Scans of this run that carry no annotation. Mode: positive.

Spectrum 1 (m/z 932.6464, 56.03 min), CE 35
       MZ INTENSITY
===================
  573.574       999
  591.431       994
  883.820       183
  914.519       158
  337.314       117
  832.761       100
  627.592        85
  913.860        84
  829.833        83
  485.502        82
  651.311        80
  572.002        75
  311.385        73
  689.544        68
  779.448        67
  872.701        67
  283.312        63
  816.055        63
  639.703        62
  815.392        57
  912.644        56
  834.622        54
  676.555        50
  675.055        49
  900.550        48
  480.286        46
  799.654        44
  896.805        44
  279.179        42
  654.074        41
  348.289        40
  381.126        39
  590.000        39
  735.316        38
  487.073        36
  339.217        35

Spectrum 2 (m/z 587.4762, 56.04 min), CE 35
       MZ INTENSITY
===================
  569.471       999
  495.561       411
  477.546       139
  489.453       128
  475.397       114
  513.506        93
  503.422        73
  517.485        72
  397.309        70
  471.331        69
  531.344        62
  551.365        59
  567.513        55
  415.350        47
  481.140        43
  389.265        43
  417.412        40
  365.310        40
  447.383        39
  494.822        39
  385.393        39
  275.295        38
  383.224        35
  457.280        34
  405.228        33
  351.357        33
  237.257        33
  393.365        32
  485.352        31
  313.383        30
  357.415        29
  433.485        29
  443.270        28
  199.188        27
  247.214        26
  541.701        25

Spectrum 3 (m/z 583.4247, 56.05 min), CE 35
       MZ INTENSITY
===================
  565.380       999
  491.374       921
  490.759       337
  564.695       262
  221.231       218
  492.342       209
  445.378       208
  566.317       176
  425.293       144
  477.240       144
  247.185       126
  415.361       120
  311.200       110
  547.270       104
  352.349        97
  235.195        93
  385.367        91
  550.785        84
  299.255        81
  377.181        74
  399.378        74
  533.255        73
  519.191        73
  397.244        69
  551.775        68
  534.233        67
  345.423        64
  285.348        63
  363.182        63
  504.592        63
  364.350        62
  209.207        62
  473.407        58
  390.237        58
  343.246        57
  438.326        55

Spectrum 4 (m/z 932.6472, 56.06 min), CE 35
       MZ INTENSITY
===================
  591.490       999
  573.380       741
  914.796       224
  913.749       220
  727.726       218
  886.966       193
  871.517       171
  799.592       160
  865.892       155
  653.248       154
  310.999       142
  629.717       131
  850.994       127
  619.300       127
  661.157       114
  685.536       105
  872.722       105
  339.743        99
  885.781        99
  473.092        97
  347.050        97
  800.535        96
  759.535        95
  713.680        89
  527.279        86
  598.071        83
  857.513        83
  493.475        83
  832.882        77
  785.858        67
  889.710        63
  528.613        62
  751.117        61
  793.793        61
  532.329        61
  701.458        57

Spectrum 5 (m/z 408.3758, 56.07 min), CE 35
       MZ INTENSITY
===================
  391.362       999
  390.657       232

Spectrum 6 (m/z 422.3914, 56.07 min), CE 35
       MZ INTENSITY
===================
  391.289       999
  195.140        24

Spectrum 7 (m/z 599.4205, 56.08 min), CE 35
       MZ INTENSITY
===================
  507.371       999
  581.412       445
  221.211       320
  580.784       111
  563.433       106
  391.299        98
  441.458        87
  377.236        81
  582.195        60
  525.410        49
  427.509        46
  387.240        45
  273.280        45
  203.234        44
  209.254        44
  505.369        43
  364.303        41
  195.163        39
  235.250        38
  566.996        38
  237.213        38
  543.367        37
  489.093        36
  223.151        36
  211.255        35
  365.382        35
  337.249        35
  371.284        35
  247.030        35
  419.300        34
  538.746        32
  351.184        31
  299.369        31
  361.259        31
  287.292        30
  407.348        30

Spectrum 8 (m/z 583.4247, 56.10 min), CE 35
       MZ INTENSITY
===================
  565.379       999
  491.450       864
  221.272       229
  445.369       205
  490.707       188
  477.273       182
  564.545       165
  566.402       147
  492.452       128
  277.180       109
  425.322       106
  385.200       105
  547.438       105
  299.156        98
  443.414        87
  489.450        74
  247.277        73
  375.301        72
  209.161        72
  377.332        69
  352.244        69
  195.077        68
  364.281        67
  311.176        61
  327.191        61
  197.175        61
  275.308        60
  223.239        59
  369.322        58
  233.243        57
  551.371        55
  331.085        51
  537.245        50
  533.062        49
  397.299        49
  415.433        48

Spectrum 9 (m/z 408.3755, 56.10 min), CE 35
       MZ INTENSITY
===================
  391.340       999

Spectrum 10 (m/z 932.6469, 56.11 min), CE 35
       MZ INTENSITY
===================
  573.522       999
  591.330       919
  914.280       274
  337.307       112
  658.587       102
  887.551        92
  883.256        92
  590.215        83
  599.439        82
  654.670        79
  873.816        70
  655.455        69
  767.900        66
  653.985        64
  805.847        59
  652.555        57
  852.930        56
  837.757        54
  675.393        54
  823.346        45
  829.109        43
  519.154        41
  871.810        38
  733.352        38
  874.769        36
  678.703        35
  398.438        34
  674.698        33
  465.476        32
  437.162        32
  609.809        32
  303.067        31
  493.760        30
  547.184        29
  643.313        29
  912.694        28

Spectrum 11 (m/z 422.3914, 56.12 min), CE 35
       MZ INTENSITY
===================
  391.203       999

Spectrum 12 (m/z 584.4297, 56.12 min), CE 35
       MZ INTENSITY
===================
  566.318       999
  492.369       931
  504.331       371
  352.266       246
  438.365       203
  491.094       185
  221.265       177
  535.145       145
  446.356       137
  521.284       111
  363.229       107
  510.327       107
  184.918       103
  567.338        90
  365.348        88
  386.386        77
  364.386        77
  378.315        76
  540.672        74
  416.873        70
  478.125        69
  415.159        67
  325.109        66
  548.361        65
  564.736        64
  212.078        63
  477.313        62
  410.974        62
  379.280        62
  496.555        61
  346.312        60
  542.730        60
  223.129        60
  385.270        59
  197.079        58
  299.303        58

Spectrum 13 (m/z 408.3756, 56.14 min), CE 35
       MZ INTENSITY
===================
  391.209       999
  392.287        47
  389.257        28

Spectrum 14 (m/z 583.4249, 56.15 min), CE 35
       MZ INTENSITY
===================
  491.387       999
  565.287       737
  221.212       175
  445.316       168
  425.222       161
  415.307        90
  477.348        85
  385.365        71
  209.240        70
  285.322        64
  261.179        58
  397.359        57
  277.269        56
  547.441        55
  399.277        55
  377.400        54
  275.303        48
  343.223        47
  311.324        46
  291.150        46
  299.236        46
  534.311        44
  353.422        43
  259.196        42
  357.318        41
  179.162        41
  373.384        39
  443.227        39
  235.194        38
  180.836        38
  533.261        38
  411.295        37
  329.247        37
  197.182        37
  527.633        37
  375.348        36

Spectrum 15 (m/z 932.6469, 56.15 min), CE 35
       MZ INTENSITY
===================
  573.509       999
  591.461       834
  337.213       374
  914.737       227
  659.325       209
  800.651       180
  654.424       177
  681.292       168
  311.315       164
  914.062       160
  597.033       143
  536.346       142
  590.752       139
  676.056       114
  610.490       113
  697.020       112
  455.047       108
  871.775       103
  655.200        98
  735.295        93
  816.811        93
  796.983        85
  612.288        83
  689.344        78
  751.766        78
  571.677        77
  762.561        75
  508.690        73
  308.372        72
  684.576        65
  552.613        65
  665.416        64
  550.573        64
  841.217        64
  888.925        63
  875.015        63

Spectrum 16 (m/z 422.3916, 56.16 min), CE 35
       MZ INTENSITY
===================
  391.181       999

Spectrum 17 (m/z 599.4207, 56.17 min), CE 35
       MZ INTENSITY
===================
  507.317       999
  581.364       483
  221.184       223
  441.438       106
  563.423        84
  391.265        72
  580.596        61
  582.312        58
  377.371        53
  299.171        47
  209.156        46
  287.140        42
  539.388        42
  223.192        35
  493.300        35
  489.275        34
  427.391        33
  415.415        33
  247.190        31
  545.413        30
  364.277        30
  343.337        28
  203.183        28
  371.352        27
  311.283        26
  431.190        26
  525.376        25
  351.167        25
  419.276        24
  443.391        23
  197.151        23
  275.341        23
  179.230        23
  387.423        22
  355.320        22
  261.166        22

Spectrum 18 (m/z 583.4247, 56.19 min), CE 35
       MZ INTENSITY
===================
  565.434       999
  491.421       744
  564.709       429
  566.419       183
  492.393       177
  490.522       156
  445.321       148
  385.415       148
  221.195       144
  551.219       122
  415.261       116
  477.247       111
  209.217        95
  547.674        91
  377.268        91
  425.470        89
  533.349        82
  233.119        76
  443.328        74
  223.218        72
  363.307        71
  277.211        69
  465.518        68
  195.029        67
  247.232        66
  299.281        64
  546.815        57
  364.265        57
  275.176        57
  359.335        57
  357.368        54
  507.466        54
  413.471        53
  397.440        53
  183.155        53
  391.226        51

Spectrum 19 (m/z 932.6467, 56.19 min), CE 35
       MZ INTENSITY
===================
  573.521       999
  591.251       780
  914.357       286
  337.279       173
  311.340       158
  655.061       153
  771.416       127
  735.283       120
  886.425       107
  851.871        97
  586.446        96
  544.574        87
  839.912        85
  858.073        84
  880.375        83
  572.579        81
  531.473        80
  796.411        75
  519.410        63
  675.445        63
  701.060        62
  865.542        62
  887.805        62
  422.894        60
  913.490        55
  497.655        55
  633.571        55
  770.566        54
  737.114        54
  507.152        54
  375.406        53
  547.542        51
  575.556        49
  591.856        49
  351.405        46
  873.814        44

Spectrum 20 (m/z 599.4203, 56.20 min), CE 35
       MZ INTENSITY
===================
  507.464       999
  581.311       550
  221.058       236
  391.323       101
  563.275        87
  441.493        76
  489.260        71
  415.411        68
  539.211        65
  299.294        51
  538.083        46
  493.474        44
  582.284        42
  281.264        39
  371.350        38
  549.261        36
  351.339        34
  247.169        34
  287.212        34
  419.421        32
  225.167        32
  359.355        32
  377.290        31
  197.176        31
  525.168        31
  343.294        30
  261.013        29
  335.294        29
  237.300        29
  543.335        28
  179.103        28
  207.083        28
  285.305        27
  427.508        26
  563.949        26
  449.228        26

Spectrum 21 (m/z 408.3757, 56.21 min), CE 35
       MZ INTENSITY
===================
  391.130       999
  377.176        25

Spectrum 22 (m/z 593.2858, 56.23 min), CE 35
       MZ INTENSITY
===================
  533.321       999
  535.307       373
  534.302       357
  565.341        39
  573.458        30
  547.383        26
  575.342        23
  461.317        22

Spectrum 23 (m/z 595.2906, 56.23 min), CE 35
       MZ INTENSITY
===================
  535.316       999
  534.324       363
  536.338       256
  533.333        66
  577.351        30
  566.330        29
  565.358        24
  563.390        22

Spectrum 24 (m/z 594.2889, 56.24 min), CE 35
       MZ INTENSITY
===================
  533.332       999
  534.375       704
  535.297       597
  565.308        48
  566.335        31
  575.344        24
  577.319        20
  576.362        20

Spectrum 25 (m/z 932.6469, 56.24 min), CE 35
       MZ INTENSITY
===================
  573.488       999
  591.341       667
  337.413       224
  914.538       214
  873.544       196
  865.561       188
  874.614       187
  655.441       143
  735.184       119
  311.033       114
  761.383       111
  871.703       109
  831.689       102
  729.634       102
  913.708        96
  594.493        91
  465.314        86
  576.550        78
  770.650        75
  419.415        70
  592.487        68
  883.622        68
  352.910        67
  637.553        61
  393.247        60
  879.527        59
  448.234        59
  801.651        57
  888.445        55
  887.459        55
  647.455        54
  878.351        54
  528.308        54
  690.370        51
  744.734        50
  653.130        49

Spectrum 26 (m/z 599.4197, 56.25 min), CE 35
       MZ INTENSITY
===================
  507.443       999
  581.396       483
  221.173       215
  391.340        83
  563.338        78
  539.374        71
  441.198        55
  493.546        54
  209.203        40
  415.411        39
  373.282        36
  377.420        36
  543.266        31
  364.220        31
  389.226        30
  281.067        28
  341.408        28
  263.246        27
  489.441        25
  275.282        25
  287.276        25
  387.228        24
  233.251        24
  203.179        23
  525.542        22
  351.324        22
  427.286        22
  475.330        21
  249.281        21
  343.325        20

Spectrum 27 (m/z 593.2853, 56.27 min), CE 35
       MZ INTENSITY
===================
  533.291       999
  534.356       376
  535.311       333
  565.274        37
  461.355        24
  547.401        21
  575.399        21

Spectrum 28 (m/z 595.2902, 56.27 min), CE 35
       MZ INTENSITY
===================
  535.360       999
  534.514       482
  536.263       298
  533.375        75
  566.333        36
  577.301        29
  565.363        29
  563.322        25

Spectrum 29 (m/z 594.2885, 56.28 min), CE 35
       MZ INTENSITY
===================
  535.323       999
  534.305       946
  533.328       635
  565.301        56
  566.300        39
  576.342        24
  461.325        22
  549.335        20
  462.323        20
  562.389        20
  548.285        20
  577.306        20

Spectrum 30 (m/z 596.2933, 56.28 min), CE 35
       MZ INTENSITY
===================
  536.305       999
  535.297       942
  537.356       167
  533.298        36
  566.314        32
  578.416        31
  567.308        24
  565.371        22
  564.351        22
  577.330        21

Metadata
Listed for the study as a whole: Physcomitrium patens, blank sample
Acquired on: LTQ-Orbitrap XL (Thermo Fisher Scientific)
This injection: tissue: gametophore; treatment: 18O treatment; organism: Physcomitrium patens; strain: Gransden
Study: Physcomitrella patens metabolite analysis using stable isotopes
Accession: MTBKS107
